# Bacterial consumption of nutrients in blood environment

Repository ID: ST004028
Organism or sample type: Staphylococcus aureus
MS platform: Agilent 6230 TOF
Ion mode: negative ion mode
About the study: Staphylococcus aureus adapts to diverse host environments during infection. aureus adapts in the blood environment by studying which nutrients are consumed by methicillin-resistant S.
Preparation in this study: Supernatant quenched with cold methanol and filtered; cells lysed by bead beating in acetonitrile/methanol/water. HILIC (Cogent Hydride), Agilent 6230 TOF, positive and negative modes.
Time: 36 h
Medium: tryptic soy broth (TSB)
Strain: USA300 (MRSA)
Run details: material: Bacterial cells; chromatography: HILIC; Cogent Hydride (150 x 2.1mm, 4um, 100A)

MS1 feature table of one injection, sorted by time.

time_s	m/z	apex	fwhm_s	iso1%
765	855.565	1.5e4	4	41
765	783.382	1.1e4	4	-
765	411.201	9.2e3	4	-
765	320.131	7.1e3	4	-
765	732.278	5.9e3	8	-
766	509.282	2.1e4	5	-
766	473.307	1.9e4	4	-
766	639.294	1.8e4	5	45
766	435.244	1.5e4	4	27
766	557.294	1.1e4	5	-
766	884.453	9.6e3	7	-
766	525.278	9.3e3	4	-
766	537.303	6.9e3	5	-
767	395.240	4.8e4	4	-
767	530.295	3.4e4	4	-
767	431.218	2.3e4	4	-
767	154.972	2.1e4	13	-
767	475.287	2.0e4	4	27
767	422.252	1.6e4	3	-
767	511.271	1.2e4	6	-
767	375.064	1.1e4	25	-
767	433.214	1.0e4	4	-
767	523.299	7.3e3	4	-
767	479.272	6.1e3	4	-
768	410.218	2.0e4	5	-
768	204.969	1.7e4	15	-
768	579.324	1.5e4	5	-
768	550.254	1.2e4	4	-
768	408.235	9.4e3	5	-
768	772.400	6.2e3	4	-
768	380.206	5.9e3	4	-
769	593.339	9.8e3	5	-
769	560.285	7.8e3	6	-
769	111.866	7.6e3	10	-
769	544.304	6.3e3	5	-
769	549.312	6.1e3	7	-
770	172.830	2.9e4	8	-
770	1021.619	8.3e3	6	-
771	168.835	2.3e4	10	-
771	528.270	1.3e4	7	33
771	758.439	7.3e3	5	-
771	677.368	7.2e3	10	-
772	805.431	2.4e4	5	43
772	434.228	1.1e4	4	-
773	574.190	1.7e4	5	30
773	90.131	1.2e4	58	-
773	754.332	9.9e3	5	41
773	705.233	6.0e3	5	-
776	757.454	7.5e3	5	-
776	1037.991	6.9e3	11	-
778	399.237	8.1e3	4	-
778	137.005	6.0e3	20	-
779	485.225	1.8e4	5	23
779	838.451	1.0e4	6	116
779	663.270	7.0e3	4	-
780	1011.507	2.0e4	5	50
780	1033.491	1.4e4	5	-
781	323.071	6.6e3	294	-
782	1021.630	8.8e3	14	-
783	781.423	1.7e4	6	49
783	745.445	6.8e3	6	-
783	232.937	6.1e3	13	-
785	885.504	8.8e3	5	57
785	150.981	5.7e3	35	-
786	757.446	4.5e4	5	45
786	229.963	6.1e3	13	-
787	152.979	8.1e3	26	-
787	592.274	7.2e3	7	67
788	231.954	6.4e3	23	-
789	622.285	9.5e3	6	-
791	324.941	2.7e4	40	-
791	214.960	1.3e4	42	-
791	222.983	8.5e3	42	-
792	212.963	1.6e4	40	-
792	307.937	1.2e4	155	-
792	198.944	1.2e4	40	-
794	210.961	1.6e4	21	-
794	222.905	7.4e3	10	-
794	153.973	7.1e3	44	-
795	290.941	4.4e4	156	17
795	246.925	2.9e4	38	-
795	90.132	1.2e4	10	-
795	136.889	1.2e4	38	-
797	136.861	9.8e3	44	-
797	241.960	7.6e3	41	-
797	232.940	7.0e3	21	-
797	254.969	5.8e3	19	-
798	134.891	3.3e4	161	-
798	308.938	1.7e4	110	-
799	314.933	5.7e3	13	-
800	196.943	3.0e4	39	-
800	168.948	1.8e4	40	-
800	296.930	1.4e4	12	-
800	218.959	7.8e3	28	-
800	232.934	6.9e3	24	-
800	220.923	6.2e3	34	-
801	1021.629	9.2e3	9	-
801	188.911	5.8e3	30	-
803	186.917	7.7e3	37	-
803	272.965	7.3e3	144	-
803	222.902	7.0e3	21	-
803	174.980	6.1e3	11	-
805	1035.801	5.8e3	6	-
806	296.904	1.5e4	34	-
806	985.461	7.2e3	14	117
808	1050.982	7.3e3	14	104
809	236.960	1.2e4	37	-
812	215.871	7.1e3	143	-
812	174.974	6.3e3	9	-
815	280.937	1.5e4	156	-
815	292.940	6.5e3	158	-
818	136.888	1.2e4	123	-
819	296.940	1.0e4	7	-
819	1037.994	7.9e3	15	-
820	90.137	1.3e4	10	-
820	357.031	9.8e3	35	-
820	265.852	7.5e3	149	-
822	414.983	7.3e3	31	-
824	132.951	2.7e4	48	-
825	374.923	2.0e4	151	21
825	212.963	9.1e3	11	-
826	236.965	1.0e4	5	-
826	154.905	8.0e3	13	-
826	1022.788	6.3e3	8	-
827	174.978	8.2e3	20	-
828	232.930	6.2e3	32	-
831	153.972	6.7e3	107	-
832	132.921	1.4e4	86	-
832	236.963	9.4e3	13	-
832	252.983	8.5e3	147	-
834	253.828	7.0e3	140	-
835	154.902	7.5e3	9	-
835	156.014	7.1e3	134	-
836	296.909	1.5e4	17	-
836	218.956	7.1e3	7	-
838	153.868	1.0e4	137	-
839	414.981	7.4e3	8	-
840	1021.632	8.9e3	6	-
840	270.952	6.7e3	26	-
841	144.922	3.4e4	158	-
841	155.866	8.2e3	141	-
843	317.830	1.0e4	122	-
844	90.133	1.3e4	13	-
844	340.928	6.7e3	51	-
848	296.914	1.3e4	7	-
848	472.930	7.5e3	68	-
848	288.943	6.5e3	9	-
849	414.977	7.3e3	40	-
851	1037.999	7.6e3	8	-
852	296.973	7.2e3	36	-
854	210.961	2.5e4	68	-
856	288.861	7.0e3	69	-
856	222.894	5.7e3	11	-
858	111.864	1.1e4	20	-
858	357.027	9.3e3	15	-
858	235.032	5.8e3	77	-
860	267.848	6.2e3	147	-
862	296.909	1.4e4	42	-
864	154.897	8.1e3	32	-
864	346.891	5.8e3	79	-
865	298.905	7.1e3	23	-
867	236.966	9.3e3	34	-
869	414.970	8.2e3	16	-
870	137.003	6.7e3	36	-
871	90.127	1.3e4	25	-
872	164.940	1.5e4	24	-
872	116.928	1.1e4	143	-
872	1022.791	7.2e3	16	-
874	236.962	9.3e3	7	-
874	1037.983	8.7e3	14	-
875	169.833	1.5e4	122	-
878	358.927	1.5e4	143	-
879	171.831	1.2e4	122	-
879	218.957	7.9e3	7	-
879	212.965	5.9e3	19	-
885	90.130	1.3e4	17	-
885	218.961	9.2e3	6	-
886	357.016	7.6e3	8	-
887	1038.001	6.5e3	6	-
889	270.953	7.5e3	39	-
889	298.909	6.3e3	14	-
892	236.965	9.9e3	23	-
894	270.800	6.7e3	39	-
895	172.830	4.7e4	123	-
895	174.979	9.4e3	36	-
896	1037.980	8.7e3	8	-
896	212.962	5.8e3	13	-
898	218.958	9.1e3	17	-
901	163.896	9.5e3	156	-
903	241.824	5.8e3	19	-
905	230.900	8.6e3	80	-
907	173.830	6.5e3	123	-
908	239.830	6.8e3	20	-
910	1037.994	8.4e3	28	-
911	168.949	5.7e3	35	-
913	164.941	1.0e4	9	-
914	171.064	6.0e3	132	-
914	364.898	5.8e3	30	-
915	298.905	6.4e3	8	-
916	357.012	8.5e3	15	-
